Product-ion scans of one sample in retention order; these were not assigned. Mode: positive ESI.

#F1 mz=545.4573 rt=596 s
{"x": [135.117, 149.132, 369.358, 545.455],
 "y": [3, 2, 2, 100]}

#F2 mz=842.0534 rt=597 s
{"x": [275.260, 393.044, 453.978, 561.584, 567.454, 571.463, 576.512, 586.569, 629.996, 823.718, 824.676],
 "y": [7, 3, 3, 12, 3, 3, 9, 6, 48, 23, 100]}

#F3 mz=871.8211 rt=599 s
{"x": [261.221, 263.236, 571.471, 572.474, 573.486, 574.489, 575.501, 576.505, 577.517, 597.486, 598.490, 599.502, 600.505, 601.518, 602.520, 836.718, 854.729, 868.981],
 "y": [4, 5, 13, 25, 68, 100, 23, 41, 7, 12, 25, 46, 84, 3, 8, 10, 73, 6]}

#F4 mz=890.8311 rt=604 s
{"x": [264.270, 575.504, 577.518, 591.497, 603.535, 608.595, 610.593, 617.514, 626.611, 864.714, 872.848, 873.762],
 "y": [3, 41, 36, 7, 100, 5, 3, 3, 3, 2, 6, 4]}

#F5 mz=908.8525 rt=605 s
{"x": [337.274, 561.486, 563.503, 575.502, 587.502, 589.519, 599.505, 609.487, 611.503, 613.519, 621.486, 623.502, 635.504, 649.518, 826.701, 890.835, 891.740, 901.722],
 "y": [12, 27, 24, 67, 100, 73, 11, 25, 55, 9, 15, 41, 29, 11, 11, 16, 90, 20]}

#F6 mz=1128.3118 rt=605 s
{"x": [147.067, 207.037, 221.083, 267.006, 281.050, 281.061, 295.100, 341.016, 355.071, 369.124, 400.990, 415.033, 429.088, 503.109, 577.122, 651.149, 1111.296, 1128.315],
 "y": [1, 1, 4, 2, 5, 1, 3, 5, 10, 1, 1, 2, 13, 3, 1, 1, 4, 100]}

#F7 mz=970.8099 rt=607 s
{"x": [293.228, 311.238, 313.274, 339.291, 341.306, 597.487, 601.518, 623.500, 625.518, 647.502, 649.515, 651.534, 666.631, 669.493, 671.503, 697.520, 953.755, 953.784],
 "y": [4, 6, 8, 7, 3, 3, 20, 97, 100, 8, 22, 15, 4, 5, 5, 18, 15, 5]}

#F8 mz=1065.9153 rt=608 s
{"x": [184.074, 195.036, 237.083, 623.507, 666.429, 781.659, 783.670, 875.701, 901.731, 975.720, 975.759, 975.812, 980.791, 1047.970, 1048.664, 1048.691, 1048.736, 1062.585],
 "y": [100, 6, 5, 4, 4, 6, 8, 5, 9, 24, 5, 5, 4, 4, 4, 3, 6, 6]}

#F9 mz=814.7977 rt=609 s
{"x": [184.074, 184.094, 185.076, 236.237, 264.267, 284.298, 364.360, 389.294, 427.021, 558.562, 586.597, 621.056, 673.581, 796.672, 797.044, 797.067, 812.723, 814.802],
 "y": [13, 2, 2, 11, 6, 1, 1, 3, 2, 16, 8, 2, 7, 1, 1, 2, 1, 100]}

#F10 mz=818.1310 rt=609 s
{"x": [184.071, 264.267, 624.044, 800.783],
 "y": [100, 40, 61, 70]}

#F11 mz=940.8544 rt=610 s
{"x": [262.253, 264.271, 337.272, 339.292, 575.499, 601.517, 603.532, 612.605, 623.501, 625.517, 627.524, 629.547, 636.627, 649.513, 649.535, 922.845, 923.777, 940.844],
 "y": [10, 3, 3, 3, 10, 29, 3, 16, 11, 20, 5, 3, 4, 6, 4, 4, 3, 100]}

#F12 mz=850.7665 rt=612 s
{"x": [548.476, 549.476, 550.472, 551.496, 552.500, 553.499, 554.515, 574.476, 575.496, 576.502, 577.499, 577.523, 578.526, 602.523, 799.617, 815.671, 833.763, 850.769],
 "y": [8, 5, 5, 18, 21, 10, 5, 8, 13, 20, 18, 6, 8, 4, 6, 9, 9, 100]}

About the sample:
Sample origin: Homo sapiens
Study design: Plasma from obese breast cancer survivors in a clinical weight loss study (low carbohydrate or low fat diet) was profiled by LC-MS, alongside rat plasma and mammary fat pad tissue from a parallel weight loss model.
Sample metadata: method: QTOF positive mode; material: plasma
Data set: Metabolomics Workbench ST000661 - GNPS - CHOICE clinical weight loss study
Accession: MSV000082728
